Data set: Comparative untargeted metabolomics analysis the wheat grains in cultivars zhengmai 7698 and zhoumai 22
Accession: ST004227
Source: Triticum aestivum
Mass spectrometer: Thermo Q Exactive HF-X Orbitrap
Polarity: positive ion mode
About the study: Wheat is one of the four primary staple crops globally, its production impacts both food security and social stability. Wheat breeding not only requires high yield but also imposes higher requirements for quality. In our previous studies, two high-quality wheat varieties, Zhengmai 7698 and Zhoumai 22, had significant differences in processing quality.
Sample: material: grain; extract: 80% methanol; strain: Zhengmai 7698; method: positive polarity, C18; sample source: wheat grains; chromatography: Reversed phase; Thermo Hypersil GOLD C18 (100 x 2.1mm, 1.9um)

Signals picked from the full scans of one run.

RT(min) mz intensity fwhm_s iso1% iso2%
5.22 872.894 5.1e6 3 - -
5.23 189.067 9.5e6 3 - -
5.23 206.094 8.1e6 3 - -
5.23 710.241 6.5e6 3 33 -
5.23 336.108 6.0e6 5 - -
5.23 713.277 5.2e6 5 46 -
5.23 433.132 4.4e6 6 - -
5.23 491.137 3.7e6 8 - -
5.23 727.208 3.4e6 6 - -
5.24 623.208 2.0e7 4 36 -
5.24 213.171 9.3e6 5 - -
5.24 1162.536 7.3e6 10 54 -
5.24 628.187 6.7e6 4 24 -
5.24 1163.200 5.5e6 8 - -
5.24 305.022 5.1e6 5 - -
5.24 467.189 4.8e6 5 - -
5.24 137.060 4.4e6 16 - -
5.24 116.050 3.9e6 4 - -
5.24 140.050 3.5e6 4 - -
5.24 698.517 3.3e6 6 - -
5.24 131.073 3.3e6 4 - -
5.25 174.092 2.1e7 5 13 -
5.25 409.186 1.7e7 5 30 -
5.25 206.095 1.5e7 3 - -
5.25 189.069 1.5e7 4 - -
5.25 241.105 1.0e7 14 - -
5.25 117.070 9.8e6 5 - -
5.25 249.061 8.3e6 5 - -
5.25 411.126 7.7e6 5 - -
5.25 235.108 7.6e6 4 - -
5.25 289.050 5.9e6 5 - -
5.25 471.111 5.0e6 6 - -
5.25 381.116 4.9e6 6 - -
5.25 873.395 4.8e6 5 - -
5.25 221.093 4.8e6 4 - -
5.25 558.143 4.8e6 5 - -
5.25 527.137 4.7e6 5 - -
5.25 221.542 4.2e6 5 - -
5.25 653.220 3.9e6 3 - -
5.25 1163.368 3.7e6 5 - -
5.25 141.057 3.5e6 4 - -
5.25 1173.708 3.3e6 5 74 -
5.25 194.079 3.3e6 4 - -
5.26 221.129 1.7e7 404 14 -
5.26 425.178 1.1e7 6 19 -
5.26 697.281 1.0e7 4 35 -
5.26 1395.041 5.4e6 10 - -
5.26 131.069 4.6e6 5 - -
5.26 1394.841 4.5e6 6 - -
5.26 256.191 3.6e6 5 - -
5.26 218.081 3.6e6 5 - -
5.26 551.224 3.4e6 2 - -
5.27 581.150 8.0e6 4 31 -
5.27 1163.035 5.7e6 8 - -
5.27 529.240 5.7e6 3 - -
5.27 1395.242 5.4e6 6 - -
5.27 509.185 4.2e6 5 - -
5.27 321.192 4.2e6 5 - -
5.27 157.076 4.1e6 5 - -
5.27 1395.442 3.7e6 8 - -
5.27 337.142 3.6e6 5 - -
5.28 185.081 2.6e7 6 - -
5.28 369.116 2.2e7 5 - -
5.28 419.152 1.7e7 5 18 -
5.28 475.253 1.1e7 4 35 -
5.28 802.328 9.9e6 4 60 -
5.28 1162.368 6.4e6 6 113 -
5.28 158.081 4.7e6 5 - -
5.28 1174.043 3.8e6 7 - -
5.28 583.163 3.4e6 5 - -
5.28 455.152 3.3e6 5 - -
5.29 513.158 9.3e6 5 26 -
5.29 226.069 8.1e6 5 17 -
5.29 481.132 6.9e6 5 - -
5.29 168.124 5.5e6 5 - -
5.29 473.142 4.7e6 4 - -
5.29 543.169 3.9e6 5 - -
5.29 695.306 3.5e6 3 110 -
5.29 204.087 3.4e6 5 - -
5.30 371.197 2.2e7 6 27 -
5.30 331.100 1.0e7 5 - -
5.30 454.234 9.8e6 4 29 -
5.30 342.239 9.5e6 6 21 -
5.30 1162.703 6.6e6 9 - -
5.30 579.169 6.2e6 4 21 -
5.30 695.556 5.9e6 3 47 -
5.30 402.140 4.3e6 4 - -
5.30 555.205 4.2e6 4 - -
5.30 427.195 4.1e6 16 - -
5.30 549.158 4.1e6 5 - -
5.30 484.244 3.6e6 4 - -
5.30 439.158 3.6e6 6 - -
5.30 349.184 1.1e7 5 14 -
5.30 295.115 7.9e6 5 - -
5.30 361.111 4.8e6 5 - -
5.30 153.052 4.0e6 5 - -
5.30 483.148 3.9e6 5 - -
5.30 343.173 3.6e6 6 - -
5.31 206.043 6.7e6 5 - -
5.31 246.074 4.0e6 9 - -
5.32 323.110 4.3e6 5 - -
5.33 547.145 1.7e7 5 31 -
5.33 293.100 9.3e6 5 - -
5.33 194.082 5.0e6 5 - -
5.34 479.174 1.4e7 6 22 -
5.34 595.166 9.1e6 6 29 -
5.34 617.148 5.4e6 5 30 -
5.34 715.187 4.6e6 6 37 -
5.34 553.190 3.4e6 4 - -
5.35 393.210 7.7e6 5 19 -
5.36 771.214 1.8e7 5 41 12
5.36 793.195 1.1e7 5 39 12
5.36 114.092 3.7e6 10 - -
5.36 376.223 3.5e6 5 - -
5.37 219.063 2.2e7 4 11 -
5.37 249.074 1.9e7 4 13 -
5.37 325.162 1.9e7 5 16 -
5.37 406.111 1.3e7 5 18 -
5.37 324.106 1.2e7 5 - -
5.37 197.081 1.2e7 5 12 -
5.37 227.092 9.7e6 5 - -
5.37 468.250 7.7e6 5 29 -
5.37 261.145 6.0e6 6 - -
5.37 222.076 5.4e6 5 - -
5.37 498.260 5.0e6 4 30 -
5.37 447.148 4.6e6 6 - -
5.37 405.137 4.0e6 5 - -
5.37 485.109 3.9e6 4 - -
5.37 413.179 3.6e6 10 - -
5.38 741.203 1.6e7 5 36 11
5.38 251.126 1.5e7 7 13 -
5.38 433.134 1.0e7 5 22 -
5.38 763.185 1.0e7 5 39 -
5.38 635.195 4.3e6 5 27 -
5.38 509.175 3.8e6 4 - -
5.38 291.084 3.7e6 11 - -
5.39 437.236 5.9e6 5 32 -
5.39 295.129 5.3e6 5 - -
5.39 219.113 4.3e6 240 - -
5.39 366.116 4.0e6 5 - -
5.40 334.140 1.7e7 4 15 -
5.40 249.158 5.5e6 8 - -
5.40 213.111 5.0e6 12 - -
5.40 449.164 4.8e6 5 - -
5.40 401.178 4.1e6 5 - -
5.40 445.148 3.9e6 7 - -
5.40 202.087 3.7e6 4 - -
5.40 313.162 3.5e6 31 - -
5.41 189.128 8.7e6 7 14 -
5.41 605.221 8.4e6 5 29 -
5.41 163.039 6.6e6 8 - -
5.41 281.102 5.6e6 5 - -
5.41 508.180 5.5e6 5 - -
5.41 371.111 5.4e6 5 - -
5.41 533.147 5.1e6 5 - -
5.41 251.091 5.0e6 12 - -
5.41 407.168 3.9e6 10 - -
5.42 381.152 2.7e7 5 19 -
5.42 559.179 1.6e7 7 29 -
5.42 589.190 1.5e7 5 32 -
5.42 233.081 1.2e7 7 17 -
5.42 535.145 1.0e7 5 26 -
5.42 263.092 1.0e7 6 15 -
5.42 149.023 7.5e6 7 - -
5.42 279.121 5.1e6 25 - -
5.42 571.237 4.8e6 5 32 -
5.42 557.127 4.8e6 5 30 -
5.42 342.176 3.5e6 4 - -
5.43 181.050 1.1e7 31 11 -
5.43 359.170 9.4e6 5 19 -
5.43 413.121 8.4e6 5 21 -
5.43 225.110 8.2e6 20 - -
5.43 189.016 4.6e6 5 - -
5.43 283.152 4.4e6 30 - -
5.43 481.263 4.1e6 5 - -
5.43 341.100 3.5e6 5 - -
5.44 221.115 8.7e6 4 - -
5.44 247.094 5.2e6 8 - -
5.44 321.131 3.9e6 7 - -
5.45 211.094 6.8e6 5 - -
5.45 312.166 4.1e6 5 - -
5.46 199.058 1.6e7 4 - -
5.46 223.142 6.8e6 4 - -
5.46 281.136 5.6e6 20 - -
5.46 379.091 4.6e6 5 - -
5.46 263.139 4.4e6 15 - -
5.46 271.116 4.4e6 9 - -
5.46 619.201 4.1e6 8 - -
5.47 439.158 2.5e7 5 21 -
5.47 347.122 2.2e7 4 17 -
5.47 206.082 1.6e7 4 11 -
5.47 325.140 1.5e7 5 16 -
5.47 351.106 1.0e7 5 20 -
5.47 603.206 7.7e6 5 30 -
5.47 297.168 7.6e6 24 16 -
5.47 592.225 4.0e6 4 44 -
5.47 385.161 3.6e6 5 - -
5.47 354.145 3.6e6 4 - -
5.48 193.085 1.5e7 6 - -
5.48 495.185 1.5e7 6 26 -
5.48 305.136 1.0e7 9 16 -
5.48 401.160 8.1e6 11 - -
5.48 689.206 6.0e6 5 38 -
5.48 295.152 5.2e6 42 - -
5.48 358.148 3.6e6 4 - -
5.49 361.148 7.8e6 5 - -
5.49 561.159 4.2e6 5 - -
5.49 521.221 3.5e6 5 - -
5.50 183.099 1.2e7 9 9 -
5.50 421.184 9.7e6 5 22 -
5.50 159.102 9.7e6 4 - -
5.50 288.085 5.6e6 5 - -
5.50 335.134 4.8e6 4 - -
5.50 437.097 4.2e6 5 - -
5.50 381.189 4.2e6 35 - -
5.50 397.109 4.0e6 5 - -
5.50 527.154 3.9e6 5 28 -
5.51 467.153 1.9e7 5 20 -
5.51 445.171 7.9e6 5 23 -
5.51 169.047 5.9e6 6 - -
5.52 249.111 1.7e7 10 12 -
5.52 221.079 4.5e6 7 - -
5.52 209.118 3.9e6 5 - -
5.53 183.066 2.3e7 5 10 -
5.53 235.094 9.2e6 6 - -
5.53 401.122 7.9e6 8 19 -
5.53 453.247 6.1e6 5 25 -
5.53 155.071 5.3e6 7 - -
5.53 461.163 5.3e6 5 - -
5.53 639.192 4.5e6 4 30 -
5.53 370.122 4.5e6 15 - -
5.53 149.096 4.2e6 24 - -
5.53 617.185 3.9e6 5 - -
5.54 433.279 2.2e7 7 21 11
5.54 240.085 1.6e7 4 11 -
5.54 125.060 1.0e7 5 - -
5.54 457.148 7.5e6 5 26 -
5.54 165.089 5.3e6 4 - -
5.54 172.097 5.3e6 5 - -
5.54 218.103 4.8e6 4 - -
5.55 425.179 2.1e7 8 20 -
5.55 241.144 1.7e7 5 13 -
5.55 185.081 7.5e6 4 - -
5.55 171.099 6.6e6 7 - -
5.55 254.137 4.3e6 4 - -
5.55 215.126 4.3e6 5 - -
5.55 255.121 3.4e6 20 - -
5.55 313.080 3.4e6 4 - -
5.56 210.110 9.4e6 5 - -
5.56 357.117 4.8e6 5 - -
5.57 226.142 1.8e7 4 10 -
5.57 493.190 1.5e7 6 19 -
5.57 485.160 1.1e7 4 25 -
5.57 194.116 1.0e7 4 - -
5.57 411.106 7.8e6 5 21 -
5.57 135.044 7.3e6 5 - -
5.57 411.090 5.2e6 5 - -
5.57 270.095 4.7e6 5 - -
5.57 511.179 4.0e6 8 - -
5.58 237.110 1.7e7 5 12 -
5.58 195.066 1.6e7 5 10 -
5.58 431.263 1.1e7 32 24 -
5.58 256.080 6.2e6 7 - -
5.58 471.127 4.6e6 4 - -
5.58 389.123 3.6e6 5 - -
5.59 429.247 1.5e7 25 24 -
5.59 239.126 7.5e6 26 - -
5.59 356.117 7.3e6 4 - -
5.59 289.141 5.3e6 22 - -
5.59 299.087 4.8e6 4 - -
5.60 195.102 1.6e7 5 13 -
5.60 473.200 1.5e7 4 21 -
5.60 209.081 1.1e7 12 12 -
5.60 217.084 9.4e6 4 - -
5.60 259.095 7.4e6 4 - -
5.60 983.280 5.4e6 5 50 -
5.60 341.158 3.4e6 10 - -
5.61 167.071 9.1e6 9 - -
5.61 189.128 7.3e6 8 - -
5.61 441.116 7.0e6 7 - -
5.61 175.039 6.2e6 14 - -
5.61 225.149 6.1e6 12 - -
5.61 577.321 6.0e6 11 31 21
5.61 811.280 4.5e6 6 51 -
5.61 681.216 4.4e6 5 31 -
5.61 427.137 4.0e6 7 - -
5.62 207.138 1.1e7 7 13 -
5.62 239.089 9.8e6 5 - -
5.62 135.081 4.4e6 16 - -
5.62 651.206 3.4e6 5 - -
5.63 361.147 9.5e6 5 - -
5.63 167.104 7.6e6 4 - -
5.63 241.069 6.2e6 4 - -
5.63 223.094 5.5e6 28 - -
5.63 475.326 3.4e6 5 - -
5.63 573.289 3.3e6 23 - -
5.64 425.121 1.6e7 5 22 -
5.64 459.257 8.6e6 8 21 -
5.64 301.108 8.2e6 6 16 -
5.64 427.231 7.2e6 27 - -
5.64 457.242 6.5e6 10 25 -
5.64 667.237 4.3e6 10 34 -
5.64 291.243 4.3e6 5 - -
5.64 621.195 3.7e6 8 39 -
5.64 261.037 3.7e6 4 - -
5.65 233.081 1.1e7 5 14 -
5.65 245.115 6.7e6 5 - -
5.65 397.127 5.3e6 5 25 -
5.65 273.131 4.7e6 5 - -
5.65 353.137 4.3e6 4 - -
5.65 123.081 4.1e6 20 - -
5.66 179.071 1.1e7 5 - -
5.66 197.079 7.7e6 4 - -
5.66 137.060 4.0e6 23 - -
5.66 325.107 3.6e6 13 - -
5.67 395.111 1.2e7 5 24 -
5.67 309.168 7.4e6 11 - -
5.67 343.137 5.2e6 4 - -
5.68 411.200 1.3e7 20 23 -
5.68 265.142 1.2e7 27 - -
5.68 441.153 1.1e7 5 26 -
5.68 355.118 4.2e6 9 - -
5.68 637.227 3.7e6 9 48 -
5.68 393.118 3.6e6 4 - -
5.68 431.250 3.5e6 4 - -
5.69 429.174 7.8e6 5 - -
5.69 221.115 6.6e6 14 - -
5.69 1244.816 4.3e6 5 86 -
5.69 647.326 4.1e6 7 39 -
5.69 575.304 3.8e6 24 - -
5.70 285.131 1.6e7 5 14 -
5.70 561.326 1.1e7 12 32 -
5.70 289.069 1.1e7 5 15 -
5.70 359.132 9.5e6 5 15 -
5.70 129.055 8.7e6 4 - -
5.70 161.081 8.7e6 4 - -
5.70 179.107 6.9e6 5 - -
5.70 485.160 5.7e6 5 - -
5.70 241.105 5.0e6 5 - -
5.70 245.139 3.8e6 4 - -
5.71 389.142 1.4e7 5 16 -
5.71 479.189 6.8e6 7 - -
5.71 227.165 6.2e6 4 - -
5.71 665.222 5.6e6 5 36 -
5.71 191.143 4.1e6 9 - -
5.71 209.154 4.0e6 7 - -
5.71 453.174 3.6e6 5 - -
5.72 249.146 2.4e7 7 14 -
5.72 497.200 9.4e6 5 21 -
5.72 269.136 8.4e6 5 - -
5.72 133.101 5.5e6 27 - -
5.72 383.204 5.4e6 17 - -
5.72 327.084 4.0e6 5 - -
5.73 241.144 2.1e7 5 14 -
5.73 301.163 1.2e7 5 14 -
5.73 275.092 1.0e7 4 15 -
5.73 225.100 8.0e6 4 - -
5.73 323.147 6.3e6 11 - -
5.73 297.074 6.1e6 5 - -
5.73 305.100 5.1e6 6 - -
5.73 409.090 4.4e6 5 - -
5.73 287.053 3.7e6 5 - -
5.73 635.210 3.6e6 5 - -
5.74 195.102 6.2e6 4 - -
5.74 267.015 4.1e6 5 - -
5.74 443.226 3.9e6 8 - -
5.75 311.147 1.6e7 5 15 -
5.75 393.189 1.4e7 8 22 -
5.75 116.107 6.3e6 4 - -
5.75 240.157 5.1e6 4 - -
5.75 275.126 3.8e6 11 - -
5.75 311.183 3.6e6 26 - -
5.76 163.076 2.2e7 4 13 -
5.76 156.081 3.3e6 6 - -
5.77 195.063 6.3e6 5 - -
5.77 185.058 5.5e6 4 - -
5.78 966.665 3.6e6 5 107 -
5.79 961.421 1.6e7 5 58 -
5.79 961.170 1.3e7 5 108 -
5.79 955.925 1.3e7 5 18 -
5.79 557.293 1.2e7 25 30 -
5.79 955.675 1.1e7 5 100 -
5.79 946.915 1.1e7 5 99 -
5.79 947.165 1.1e7 5 74 -
5.79 941.670 8.3e6 5 70 -
5.79 233.115 8.3e6 8 - -
5.79 941.419 8.0e6 5 103 -
5.79 960.920 7.3e6 4 - -
5.79 956.426 6.8e6 5 - -
5.79 307.188 6.6e6 13 - -
5.79 307.152 6.3e6 24 - -
5.79 955.424 5.9e6 5 - -
5.79 1273.564 5.8e6 5 196 -
5.79 946.664 5.3e6 5 - -
5.79 325.199 4.5e6 36 - -
5.79 323.183 4.5e6 43 - -
5.79 1254.557 4.3e6 5 198 -
5.79 966.916 4.0e6 4 77 -
5.79 791.368 3.8e6 17 50 -
5.79 218.212 3.7e6 4 - -
